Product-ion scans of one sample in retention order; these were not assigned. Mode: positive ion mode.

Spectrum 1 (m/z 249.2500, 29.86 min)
118.1053:0.263
132.1164:1.000
231.1225:0.115

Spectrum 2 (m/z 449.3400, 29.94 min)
141.1452:0.096
142.1368:0.079
239.0816:0.077
261.1712:0.060
263.0875:0.045
265.1703:0.050
290.1786:0.122
291.0988:0.098
309.2253:0.057
319.1000:0.063
321.2484:0.047
335.1996:0.278
349.1075:0.055
361.2564:0.113
363.9984:0.053
367.2245:0.071
369.2647:0.077
375.2409:0.071
387.2700:0.063
389.1216:0.374
390.0764:0.060
391.1938:0.242
403.2321:0.067
405.2162:0.081
413.3024:0.101
431.2226:1.000
432.1382:0.166
440.2578:0.055

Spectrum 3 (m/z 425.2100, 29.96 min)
123.0564:0.072
209.1474:0.062
237.1236:0.073
239.2063:0.057
251.1577:0.086
253.2534:0.070
255.1420:0.056
267.2676:0.062
281.2057:0.071
293.1579:0.067
295.1966:0.173
311.1132:0.063
313.3206:0.060
321.2942:0.061
323.1998:0.082
337.2171:0.133
343.1391:0.093
351.2941:0.113
365.2427:1.000
367.1986:0.200
369.2540:0.059
379.1559:0.087
381.1649:0.089
383.2378:0.063
389.2554:0.098
406.2720:0.125
407.2711:0.642
408.3224:0.218

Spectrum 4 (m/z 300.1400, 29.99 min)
95.0872:0.044
169.1998:0.046
170.1612:0.052
199.0622:0.263
200.1752:0.308
212.1665:0.103
223.2262:0.049
224.1031:0.039
225.1965:0.077
237.2401:0.116
238.1139:0.043
239.2036:0.063
240.2133:0.189
243.2253:0.052
244.2385:0.071
254.2189:0.097
255.2956:0.046
256.1774:0.049
257.2300:0.040
258.1608:0.094
259.1716:0.042
264.2594:0.118
265.1728:0.073
272.1977:0.064
282.1345:1.000
283.1442:0.966

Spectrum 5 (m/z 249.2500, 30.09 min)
118.1135:0.310
132.1243:1.000
189.1219:0.033
231.1651:0.142

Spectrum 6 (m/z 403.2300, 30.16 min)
283.3253:1.000
284.2973:0.308
329.1448:0.312
343.2341:0.043
345.1144:0.033
361.2769:0.038
384.3069:0.039
385.3046:0.180
386.2831:0.043

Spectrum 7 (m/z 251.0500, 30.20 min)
59.0441:0.039
117.0744:0.110
119.1191:0.044
123.1537:0.205
125.1437:0.046
133.1577:0.082
135.1585:0.076
167.1286:0.036
175.0638:0.388
177.2132:0.043
187.2202:0.036
189.1715:0.050
191.1176:0.167
193.1399:0.179
195.1054:0.040
205.1727:0.172
207.0460:0.070
209.1009:0.227
215.1792:0.237
223.1945:0.077
232.1887:0.056
233.1447:1.000

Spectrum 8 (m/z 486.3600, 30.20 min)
105.8766:0.566
106.0503:1.000
162.8016:0.626
181.1139:0.476
191.8564:0.669
201.0158:0.554
283.2659:0.932
321.7400:0.667
342.0944:0.730
367.3463:0.614
390.4380:0.610
423.8127:0.644
468.1237:0.601

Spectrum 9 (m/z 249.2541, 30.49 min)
118.1379:0.297
132.1276:1.000
231.1409:0.130

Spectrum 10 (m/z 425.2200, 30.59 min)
123.1320:0.080
181.1006:0.079
195.0894:0.068
237.1990:0.083
239.1125:0.063
251.1613:0.069
253.2192:0.082
265.2598:0.060
267.1345:0.091
281.2847:0.077
293.1284:0.084
295.1804:0.158
309.1971:0.066
311.3153:0.100
323.2936:0.076
325.3192:0.056
337.3062:0.119
343.2495:0.066
351.2537:0.103
365.2310:1.000
367.1721:0.199
379.2905:0.103
381.3009:0.073
383.1094:0.073
389.2699:0.124
406.3701:0.114
407.2848:0.752
408.4132:0.197

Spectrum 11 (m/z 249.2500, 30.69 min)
118.1187:0.284
132.1258:1.000
231.1519:0.132

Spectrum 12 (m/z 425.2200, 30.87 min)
123.0343:0.063
181.1920:0.062
209.2138:0.057
237.2285:0.094
239.2199:0.067
251.1725:0.068
252.9716:0.066
265.2253:0.054
267.1905:0.089
281.0766:0.084
293.2316:0.087
295.1425:0.205
309.2448:0.056
311.2081:0.092
323.3380:0.071
337.2497:0.149
343.2711:0.053
351.3053:0.116
365.1670:1.000
366.2747:0.099
367.2163:0.174
379.2736:0.070
381.2956:0.059
383.3143:0.064
389.2313:0.108
406.3738:0.159
407.3047:0.628
408.4148:0.219

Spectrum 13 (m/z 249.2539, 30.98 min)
118.1076:0.289
132.1138:1.000
189.0304:0.030
231.1579:0.113

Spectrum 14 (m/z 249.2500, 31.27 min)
118.1294:0.274
132.1244:1.000
231.1617:0.110

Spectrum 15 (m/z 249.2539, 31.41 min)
118.0998:0.294
132.1378:1.000
231.1432:0.122

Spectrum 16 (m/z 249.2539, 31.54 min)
118.1318:0.296
132.1218:1.000
231.1496:0.116

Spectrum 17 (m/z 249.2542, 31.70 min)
118.1067:0.304
132.1302:1.000
231.1166:0.118

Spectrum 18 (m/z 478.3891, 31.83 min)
337.2689:0.023
347.3075:0.040
349.2141:0.024
361.2281:0.029
365.2794:0.035
379.2296:0.036
391.2067:0.030
393.1831:0.079
394.2238:0.024
401.2394:0.025
404.2951:0.030
415.4016:0.028
417.2385:0.029
418.1797:0.118
419.1655:0.131
420.1801:0.069
421.2419:0.080
433.5133:0.042
434.4533:0.048
435.2812:0.049
436.3626:0.023
442.3639:0.041
443.2959:0.115
460.3373:0.360
461.2811:0.456
462.2718:0.026
470.1806:0.026
478.3845:1.000

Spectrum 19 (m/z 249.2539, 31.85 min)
118.1017:0.283
132.1356:1.000
203.2277:0.030
231.1169:0.121

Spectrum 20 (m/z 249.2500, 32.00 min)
118.1525:0.281
132.1240:1.000
231.1398:0.110

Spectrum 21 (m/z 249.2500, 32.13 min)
118.1036:0.258
132.1025:1.000
231.1298:0.116

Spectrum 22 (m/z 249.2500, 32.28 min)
118.1277:0.284
132.1168:1.000
231.1507:0.129

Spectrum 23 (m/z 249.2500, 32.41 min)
118.1420:0.286
132.1527:1.000
231.1444:0.120

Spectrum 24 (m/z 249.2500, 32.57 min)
118.1231:0.271
132.0968:1.000
231.1307:0.112

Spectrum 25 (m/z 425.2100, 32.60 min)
122.9768:0.082
181.0609:0.071
193.0990:0.066
209.0671:0.069
237.1691:0.096
239.1462:0.070
251.1916:0.068
253.0868:0.071
267.1070:0.108
281.0145:0.085
293.1119:0.077
295.1254:0.127
307.1377:0.081
323.1428:0.075
337.1897:0.141
340.0195:0.066
343.1901:0.074
351.1477:0.097
363.2860:0.071
365.1862:1.000
367.1686:0.193
379.2409:0.074
381.1893:0.076
383.2473:0.086
389.2637:0.099
406.2827:0.116
407.2456:0.773
408.2245:0.297

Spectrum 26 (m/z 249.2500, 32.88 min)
118.1014:0.276
132.1221:1.000
231.1425:0.109

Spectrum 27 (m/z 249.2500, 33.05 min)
118.1199:0.260
132.1390:1.000
231.1993:0.117

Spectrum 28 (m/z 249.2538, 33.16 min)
118.1425:0.302
132.1464:1.000
231.1663:0.132

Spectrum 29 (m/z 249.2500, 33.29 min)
118.1231:0.308
132.1038:1.000
231.2084:0.127

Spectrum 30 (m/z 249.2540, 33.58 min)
118.0924:0.274
132.1048:1.000
231.1160:0.103

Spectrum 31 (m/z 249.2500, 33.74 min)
118.0853:0.267
132.0974:1.000
231.2122:0.125

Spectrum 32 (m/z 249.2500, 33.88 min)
118.1472:0.286
132.1335:1.000
231.1767:0.134

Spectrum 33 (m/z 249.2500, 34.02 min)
118.1433:0.265
132.1347:1.000
231.1474:0.116

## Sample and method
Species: Homo sapiens
Instrument: LTQ Velos ETD
Study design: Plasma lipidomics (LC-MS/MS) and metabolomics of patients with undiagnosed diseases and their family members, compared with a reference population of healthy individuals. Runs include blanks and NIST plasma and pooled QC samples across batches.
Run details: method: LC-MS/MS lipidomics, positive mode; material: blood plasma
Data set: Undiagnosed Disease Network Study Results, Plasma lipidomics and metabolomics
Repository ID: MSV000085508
